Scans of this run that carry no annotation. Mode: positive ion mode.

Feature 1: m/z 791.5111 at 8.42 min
m/z 184.887 6, 745.177 7, 756.519 17, 757.014 9, 757.067 6, 757.519 100, 758.019 89, 758.520 50, 759.033 15, 788.875 8

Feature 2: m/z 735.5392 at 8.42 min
m/z 87.044 42, 117.090 54, 175.132 80, 226.951 39, 233.174 100, 467.307 43, 698.452 77, 698.942 45, 699.450 37, 699.957 37

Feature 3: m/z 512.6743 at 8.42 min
m/z 117.090 55, 120.989 58, 158.966 58, 184.885 100, 226.948 85, 242.847 67, 331.211 63, 337.099 73, 502.474 62, 510.350 98

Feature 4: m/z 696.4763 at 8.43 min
m/z 87.043 92, 203.125 34, 226.953 26, 229.142 21, 261.158 19, 337.106 22, 531.316 18, 675.960 36, 676.441 28, 696.476 100

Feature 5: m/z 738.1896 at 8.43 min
m/z 99.082 22, 117.091 28, 204.157 17, 267.182 16, 409.266 16, 438.288 15, 447.292 15, 735.486 100, 735.995 70, 736.487 40

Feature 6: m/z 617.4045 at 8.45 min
m/z 99.078 5, 346.772 4, 574.371 7, 609.098 5, 614.397 5, 614.928 15, 615.427 10, 615.484 7, 615.587 5, 617.411 100

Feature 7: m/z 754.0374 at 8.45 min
m/z 81.031 47, 117.091 54, 329.193 65, 389.247 42, 445.276 57, 505.330 100, 563.376 70, 737.509 54, 751.508 91, 754.027 82

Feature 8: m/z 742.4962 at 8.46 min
m/z 175.131 11, 186.124 13, 273.186 8, 445.273 10, 621.420 9, 679.456 10, 719.505 13, 720.001 14, 740.021 9, 742.495 100

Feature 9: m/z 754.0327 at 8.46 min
m/z 215.149 44, 331.232 57, 445.274 49, 447.290 52, 503.316 52, 563.374 66, 746.528 51, 750.990 56, 751.522 100, 754.029 66

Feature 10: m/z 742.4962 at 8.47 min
m/z 115.076 8, 117.090 9, 215.146 7, 226.948 7, 233.177 5, 447.298 5, 719.488 5, 737.506 7, 740.023 12, 742.497 100

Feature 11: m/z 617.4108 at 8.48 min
m/z 83.084 3, 157.120 4, 206.138 5, 396.894 4, 464.272 4, 594.411 8, 614.923 9, 615.418 8, 615.587 7, 617.404 100

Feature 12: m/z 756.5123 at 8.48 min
m/z 117.091 5, 184.892 3, 226.949 3, 371.250 2, 503.320 3, 737.514 3, 752.484 3, 754.035 4, 754.523 4, 756.510 100

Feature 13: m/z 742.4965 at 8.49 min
m/z 157.124 5, 387.237 4, 447.294 6, 679.467 4, 719.497 11, 719.993 6, 737.498 4, 740.015 9, 740.508 5, 742.496 100

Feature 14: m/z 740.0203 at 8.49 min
m/z 87.043 73, 117.091 75, 447.286 70, 467.311 69, 496.333 68, 525.349 82, 679.461 92, 719.495 100, 737.512 68, 740.022 81

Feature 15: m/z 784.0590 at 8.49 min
m/z 181.835 14, 184.891 20, 226.951 47, 313.201 14, 331.224 13, 338.223 17, 505.336 24, 781.594 24, 781.999 14, 784.060 100

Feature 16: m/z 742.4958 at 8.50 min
m/z 117.090 5, 226.957 4, 467.806 4, 690.486 4, 719.490 12, 719.991 9, 737.499 5, 740.016 6, 740.525 6, 742.497 100

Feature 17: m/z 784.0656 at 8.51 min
m/z 117.091 25, 175.134 19, 184.889 17, 226.953 19, 271.149 15, 389.253 20, 505.336 26, 622.413 15, 780.504 20, 784.061 100

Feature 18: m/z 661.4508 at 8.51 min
m/z 87.044 5, 158.964 3, 184.891 4, 229.147 3, 252.878 6, 322.731 4, 337.104 4, 659.463 4, 659.498 5, 661.453 100

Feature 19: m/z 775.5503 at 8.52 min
m/z 117.090 86, 175.132 83, 186.124 85, 215.144 100, 226.950 36, 233.176 37, 244.171 37, 273.186 69, 742.502 50, 742.990 59

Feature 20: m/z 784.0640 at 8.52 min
m/z 117.089 50, 216.925 26, 244.168 28, 313.199 26, 331.215 27, 389.256 39, 447.292 32, 505.329 30, 737.498 33, 784.058 100

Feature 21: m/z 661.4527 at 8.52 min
m/z 184.888 4, 185.889 3, 226.926 3, 320.876 4, 601.585 2, 610.323 3, 620.991 3, 658.979 4, 659.466 3, 661.455 100

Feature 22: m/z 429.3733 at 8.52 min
m/z 90.977 45, 95.086 11, 121.104 9, 135.040 8, 158.965 48, 175.108 9, 226.914 12, 226.950 100, 427.244 10, 427.296 54

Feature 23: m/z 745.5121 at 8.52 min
m/z 719.495 6, 719.995 8, 742.003 11, 742.497 100, 742.997 74, 743.193 5, 743.503 44, 743.861 4, 744.009 10, 745.514 72

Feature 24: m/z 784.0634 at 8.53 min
m/z 117.089 14, 175.134 16, 186.127 15, 215.146 10, 273.186 12, 389.253 15, 447.303 13, 505.338 11, 621.425 13, 784.069 100

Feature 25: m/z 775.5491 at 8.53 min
m/z 117.089 100, 186.123 94, 215.144 83, 233.174 41, 244.166 66, 447.308 37, 505.328 38, 563.375 36, 742.497 43, 743.006 38

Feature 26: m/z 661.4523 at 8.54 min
m/z 87.044 4, 177.119 5, 252.881 3, 264.180 4, 320.857 3, 388.847 4, 414.786 3, 640.419 3, 659.474 5, 661.454 100

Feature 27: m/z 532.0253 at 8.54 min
m/z 90.975 6, 157.109 6, 158.962 10, 184.886 10, 226.949 5, 227.952 5, 380.244 5, 529.391 6, 530.331 6, 532.027 100

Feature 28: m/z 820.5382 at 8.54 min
m/z 226.955 7, 337.108 6, 352.805 5, 786.445 8, 786.540 100, 787.041 92, 787.543 56, 788.042 19, 788.540 7, 817.017 6

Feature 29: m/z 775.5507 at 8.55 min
m/z 117.090 100, 175.133 63, 186.124 66, 215.144 67, 233.173 41, 244.164 92, 273.187 49, 302.209 51, 360.248 29, 505.338 37

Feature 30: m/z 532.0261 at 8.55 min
m/z 139.075 6, 158.961 4, 184.890 4, 226.949 8, 282.280 3, 392.824 4, 421.964 4, 505.332 4, 530.336 7, 532.024 100

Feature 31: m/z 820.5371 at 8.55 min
m/z 785.529 8, 786.037 5, 786.540 100, 787.043 79, 787.546 37, 788.045 18, 788.548 5, 816.484 4, 817.553 4

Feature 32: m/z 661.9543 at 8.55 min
m/z 158.126 4, 184.886 15, 226.952 10, 365.137 4, 446.929 4, 456.841 8, 617.051 5, 659.984 5, 660.437 8, 661.955 100

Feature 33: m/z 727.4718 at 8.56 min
m/z 87.045 7, 117.091 3, 226.953 4, 337.102 3, 704.473 6, 704.961 2, 725.001 8, 725.141 3, 725.494 7, 727.473 100

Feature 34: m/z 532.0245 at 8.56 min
m/z 158.964 4, 177.117 3, 184.884 3, 186.125 4, 226.952 8, 380.258 3, 478.974 2, 529.317 3, 530.349 3, 532.023 100

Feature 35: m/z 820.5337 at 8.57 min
m/z 226.953 4, 785.533 10, 786.042 6, 786.427 4, 786.539 99, 787.042 100, 787.541 52, 788.054 10, 788.549 8, 817.014 5

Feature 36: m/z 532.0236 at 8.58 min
m/z 80.947 4, 90.975 5, 160.968 5, 186.115 4, 200.951 7, 226.952 7, 228.826 5, 484.669 4, 530.372 7, 532.026 100

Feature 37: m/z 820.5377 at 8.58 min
m/z 158.963 6, 785.534 9, 786.045 10, 786.402 5, 786.541 100, 786.964 5, 787.045 85, 787.544 52, 788.047 22, 788.542 15

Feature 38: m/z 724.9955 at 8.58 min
m/z 87.044 49, 117.089 27, 184.890 14, 200.121 17, 233.171 28, 320.868 19, 704.469 50, 704.971 23, 705.475 26, 724.994 100

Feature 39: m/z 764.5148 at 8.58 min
m/z 108.086 17, 117.092 20, 233.176 21, 727.470 51, 727.979 31, 728.474 30, 744.842 63, 745.183 57, 745.508 33, 764.514 100

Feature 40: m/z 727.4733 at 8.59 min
m/z 87.044 5, 117.092 2, 704.470 3, 704.975 2, 705.477 2, 724.999 13, 725.146 2, 725.499 12, 725.845 1, 727.473 100

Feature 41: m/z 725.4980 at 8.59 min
m/z 87.046 65, 99.083 27, 108.086 43, 117.090 33, 184.890 33, 226.951 34, 704.469 48, 704.972 37, 705.457 28, 725.492 100

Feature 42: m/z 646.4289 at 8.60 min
m/z 216.924 7, 252.873 11, 274.934 7, 310.833 7, 320.865 6, 337.105 56, 612.733 6, 643.952 7, 644.442 11, 646.427 100

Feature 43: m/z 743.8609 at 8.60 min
m/z 226.952 63, 267.171 57, 389.249 61, 409.269 57, 467.303 64, 505.334 59, 525.360 61, 737.513 58, 738.522 68, 741.505 100

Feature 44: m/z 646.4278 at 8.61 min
m/z 157.122 4, 184.886 6, 206.138 6, 337.103 23, 429.277 3, 611.390 4, 643.478 3, 643.952 5, 644.451 6, 646.428 100

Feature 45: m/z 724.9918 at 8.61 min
m/z 87.043 76, 216.926 23, 229.141 28, 233.172 25, 337.111 20, 685.422 20, 704.474 33, 704.972 63, 705.470 22, 724.995 100

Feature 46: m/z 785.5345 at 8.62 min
m/z 244.165 4, 302.210 3, 365.137 5, 389.262 3, 505.332 3, 621.433 3, 775.553 3, 783.056 6, 783.574 4, 785.534 100

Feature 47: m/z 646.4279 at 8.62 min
m/z 99.080 7, 239.963 3, 337.105 17, 602.393 3, 611.401 3, 623.413 4, 623.919 3, 643.946 9, 644.442 9, 646.425 100

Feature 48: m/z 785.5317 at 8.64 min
m/z 99.079 3, 117.090 7, 365.134 8, 447.297 3, 505.334 3, 621.407 2, 680.463 3, 783.052 4, 783.550 4, 785.534 100

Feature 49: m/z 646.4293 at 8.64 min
m/z 115.077 3, 206.138 4, 233.080 3, 284.817 3, 337.104 9, 612.406 3, 623.924 3, 643.951 12, 644.470 5, 646.428 100

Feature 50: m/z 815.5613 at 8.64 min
m/z 186.127 8, 226.953 7, 447.292 7, 785.528 10, 786.032 10, 786.539 29, 787.034 11, 813.078 7, 813.592 12, 815.560 100

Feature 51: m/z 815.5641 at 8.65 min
m/z 175.133 2, 226.953 4, 785.532 3, 786.047 2, 786.546 10, 787.050 4, 787.538 4, 813.106 3, 813.586 4, 815.562 100

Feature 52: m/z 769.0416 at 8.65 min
m/z 226.951 34, 719.495 22, 744.845 62, 745.178 100, 745.518 38, 745.862 27, 748.518 40, 749.016 31, 765.525 25, 769.041 25

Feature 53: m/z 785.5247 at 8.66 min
m/z 117.088 3, 226.950 6, 365.135 10, 387.232 3, 447.300 3, 505.329 3, 621.419 3, 783.050 6, 783.565 5, 785.535 100

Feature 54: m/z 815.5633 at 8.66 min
m/z 117.091 2, 158.962 2, 226.947 3, 679.459 1, 785.542 2, 786.534 4, 813.000 2, 813.086 8, 813.597 8, 815.566 100

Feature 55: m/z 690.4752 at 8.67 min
m/z 99.081 5, 158.963 10, 226.953 8, 293.709 8, 420.873 5, 433.480 6, 622.453 5, 687.990 5, 688.503 7, 690.472 100

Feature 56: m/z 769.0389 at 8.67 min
m/z 226.950 38, 719.499 16, 720.002 16, 744.848 86, 745.183 100, 745.517 48, 745.850 19, 748.516 52, 749.016 37, 769.042 54

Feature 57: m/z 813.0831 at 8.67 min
m/z 117.089 24, 158.964 16, 175.130 16, 226.953 44, 267.181 15, 447.305 22, 621.422 17, 805.583 15, 809.534 15, 813.081 100

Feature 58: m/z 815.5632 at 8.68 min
m/z 117.091 1, 226.949 1, 233.173 1, 273.192 1, 505.340 1, 786.544 1, 805.081 1, 813.092 6, 813.584 5, 815.563 100

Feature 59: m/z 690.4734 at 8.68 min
m/z 87.047 4, 99.081 4, 216.923 4, 226.952 7, 284.813 6, 352.893 5, 371.247 4, 624.763 4, 688.485 5, 690.475 100

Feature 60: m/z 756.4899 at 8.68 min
m/z 87.044 8, 226.950 5, 258.168 5, 337.106 89, 338.109 14, 733.485 8, 733.991 6, 754.023 13, 754.513 12, 756.495 100

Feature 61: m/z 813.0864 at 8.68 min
m/z 117.091 74, 175.132 34, 226.951 54, 273.189 37, 331.209 34, 389.246 34, 447.290 38, 737.512 35, 745.509 29, 813.082 100

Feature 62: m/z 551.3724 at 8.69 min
m/z 157.118 4, 175.132 4, 184.887 5, 186.123 4, 206.142 5, 247.824 4, 298.350 6, 505.332 6, 546.167 7, 551.373 100

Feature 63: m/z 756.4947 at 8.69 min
m/z 87.045 10, 226.952 3, 337.105 36, 338.110 6, 733.487 4, 734.001 5, 754.020 9, 754.515 11, 754.857 3, 756.497 100

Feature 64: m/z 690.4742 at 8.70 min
m/z 117.091 2, 157.121 3, 226.952 4, 322.223 2, 346.791 4, 420.886 3, 522.221 3, 687.993 5, 688.505 8, 690.473 100

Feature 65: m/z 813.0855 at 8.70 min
m/z 175.130 29, 226.952 29, 302.204 27, 331.212 24, 389.248 23, 447.288 21, 563.380 40, 621.415 22, 795.553 20, 813.088 100

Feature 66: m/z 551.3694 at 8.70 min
m/z 87.043 2, 175.130 3, 177.114 2, 186.125 5, 199.124 2, 218.921 2, 448.921 2, 481.359 2, 546.543 2, 551.375 100

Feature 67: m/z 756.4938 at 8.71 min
m/z 87.045 5, 337.105 29, 338.110 6, 733.501 4, 733.995 3, 753.943 3, 754.019 10, 754.517 10, 754.853 3, 756.497 100

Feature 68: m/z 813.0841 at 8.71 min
m/z 117.090 24, 175.135 21, 302.209 15, 389.253 15, 447.293 28, 505.334 19, 563.373 22, 679.450 20, 737.501 20, 813.080 100

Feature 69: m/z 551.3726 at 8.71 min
m/z 87.045 1, 247.830 3, 271.062 1, 324.814 1, 330.195 1, 438.278 1, 488.339 2, 508.137 2, 545.417 2, 551.372 100

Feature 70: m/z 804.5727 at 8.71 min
m/z 115.074 71, 117.089 88, 175.132 81, 186.124 56, 215.146 100, 244.168 90, 273.188 84, 331.226 63, 389.253 62, 447.295 76

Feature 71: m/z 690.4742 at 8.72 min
m/z 99.080 5, 216.927 3, 226.950 5, 293.209 3, 395.015 3, 420.874 2, 621.421 3, 687.987 2, 688.505 3, 690.471 100

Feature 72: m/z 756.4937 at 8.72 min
m/z 87.044 6, 203.126 2, 226.947 2, 337.104 28, 338.109 4, 733.487 4, 733.990 3, 754.021 10, 754.512 11, 756.494 100

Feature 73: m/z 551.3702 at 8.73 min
m/z 186.123 1, 313.200 1, 329.194 2, 447.293 2, 487.322 1, 496.336 2, 505.342 1, 522.755 1, 544.608 1, 551.372 100

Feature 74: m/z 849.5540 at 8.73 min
m/z 226.952 9, 814.549 6, 815.056 6, 815.562 100, 815.954 5, 816.063 90, 816.565 40, 817.062 14, 817.569 10, 818.075 5

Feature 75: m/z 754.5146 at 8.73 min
m/z 87.043 20, 226.117 6, 226.950 6, 337.105 100, 338.105 22, 339.111 6, 733.489 23, 733.993 16, 751.524 8, 754.524 31

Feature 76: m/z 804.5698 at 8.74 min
m/z 117.090 89, 175.133 54, 186.121 64, 215.147 87, 233.173 58, 244.166 86, 273.187 100, 302.209 69, 389.252 51, 621.416 53

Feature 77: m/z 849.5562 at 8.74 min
m/z 226.952 4, 814.556 8, 815.066 7, 815.329 5, 815.564 100, 815.991 4, 816.062 98, 816.567 64, 817.068 19, 817.566 7

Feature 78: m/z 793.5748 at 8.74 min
m/z 117.089 26, 158.966 16, 175.134 32, 226.950 22, 756.498 100, 756.989 50, 757.501 31, 758.016 19, 791.535 34, 792.068 21

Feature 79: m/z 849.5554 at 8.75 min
m/z 158.964 3, 226.950 3, 814.555 10, 815.055 8, 815.564 100, 816.062 100, 816.565 40, 817.070 14, 817.572 8, 846.041 3

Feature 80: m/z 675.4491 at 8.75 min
m/z 99.080 7, 226.950 9, 310.840 5, 337.103 7, 365.135 18, 366.035 5, 366.131 7, 672.996 10, 673.480 5, 675.447 100

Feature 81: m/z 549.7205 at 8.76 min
m/z 175.131 56, 184.887 59, 215.148 91, 247.832 68, 273.196 72, 298.344 50, 387.225 71, 447.295 100, 546.264 63, 547.412 81

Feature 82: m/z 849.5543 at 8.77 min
m/z 814.558 10, 815.053 7, 815.561 90, 816.062 100, 816.566 36, 817.064 17, 817.570 5

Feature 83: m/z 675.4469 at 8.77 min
m/z 184.886 4, 226.953 7, 336.929 4, 337.104 10, 365.138 13, 652.459 5, 672.465 4, 672.969 4, 673.783 4, 675.448 100

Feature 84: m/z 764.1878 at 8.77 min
m/z 158.967 35, 226.952 41, 488.876 22, 744.843 72, 745.179 100, 745.506 18, 745.835 24, 746.183 23, 762.515 37, 764.183 96

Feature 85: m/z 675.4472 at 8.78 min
m/z 157.123 4, 177.118 3, 200.950 6, 337.106 11, 365.135 12, 366.113 3, 652.439 5, 672.977 11, 673.470 8, 675.447 100

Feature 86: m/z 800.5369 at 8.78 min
m/z 117.090 30, 175.131 16, 186.123 16, 244.167 19, 273.184 21, 302.209 17, 447.286 14, 621.422 16, 679.460 15, 800.536 100

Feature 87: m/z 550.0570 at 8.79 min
m/z 81.030 38, 117.090 88, 215.144 100, 216.922 51, 331.220 39, 337.098 60, 389.255 57, 447.289 50, 503.312 42, 547.365 58

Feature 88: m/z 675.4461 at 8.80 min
m/z 175.134 5, 253.140 5, 255.157 6, 337.103 8, 365.135 24, 631.396 4, 652.446 6, 672.967 5, 673.459 9, 675.451 100

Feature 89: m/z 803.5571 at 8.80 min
m/z 117.091 13, 215.145 12, 244.164 12, 273.187 11, 302.210 9, 505.336 11, 800.539 100, 801.038 98, 801.541 46, 802.045 19

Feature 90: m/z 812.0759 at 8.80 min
m/z 117.089 72, 273.184 68, 337.103 62, 389.249 59, 447.297 78, 505.331 100, 563.374 80, 621.420 79, 679.466 55, 737.502 82

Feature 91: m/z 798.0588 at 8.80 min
m/z 226.951 39, 744.840 50, 745.192 39, 745.505 54, 777.531 93, 778.042 67, 794.032 100, 794.495 46, 795.532 79, 798.067 60

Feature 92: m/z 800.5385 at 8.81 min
m/z 99.078 4, 157.122 4, 175.133 4, 186.121 5, 244.165 6, 273.184 5, 777.533 7, 798.068 8, 798.562 5, 800.536 100

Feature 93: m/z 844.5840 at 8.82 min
m/z 226.955 11, 365.134 20, 814.556 13, 815.059 13, 815.558 47, 816.066 39, 816.570 10, 840.886 10, 841.231 11, 844.580 100

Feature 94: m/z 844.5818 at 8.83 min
m/z 365.135 12, 815.066 8, 815.558 25, 816.066 20, 841.579 7, 841.897 7, 842.106 6, 842.249 7, 842.603 12, 844.582 100

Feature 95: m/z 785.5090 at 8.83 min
m/z 87.043 8, 365.135 14, 366.135 4, 762.513 12, 763.015 5, 764.180 7, 764.528 5, 783.035 13, 783.537 6, 785.515 100

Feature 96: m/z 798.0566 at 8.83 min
m/z 87.046 21, 175.130 21, 748.511 28, 777.533 100, 778.034 62, 778.545 31, 794.520 47, 795.543 22, 796.542 27, 798.065 24

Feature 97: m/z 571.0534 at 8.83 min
m/z 228.967 7, 346.789 6, 351.216 6, 551.380 16, 551.416 9, 552.391 6, 568.565 8, 568.863 14, 569.441 6, 571.049 100

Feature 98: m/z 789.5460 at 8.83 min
m/z 226.953 9, 756.497 6, 763.005 9, 763.518 6, 764.185 5, 785.514 64, 786.017 100, 786.515 58, 787.019 21, 787.523 12

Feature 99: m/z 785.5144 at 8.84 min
m/z 87.044 5, 226.947 2, 365.131 2, 762.512 4, 763.016 4, 763.516 5, 764.191 3, 783.040 16, 783.540 12, 785.516 100

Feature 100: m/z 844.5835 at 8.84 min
m/z 186.123 3, 226.953 2, 815.563 6, 816.066 3, 840.902 3, 841.571 4, 841.909 3, 842.106 5, 842.609 6, 844.582 100

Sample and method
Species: Homo sapiens
Mass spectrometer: maXis
Sample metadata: material: feces
Dataset: Danone fermentation study
Keywords: fecal, fermentation, fermented foods
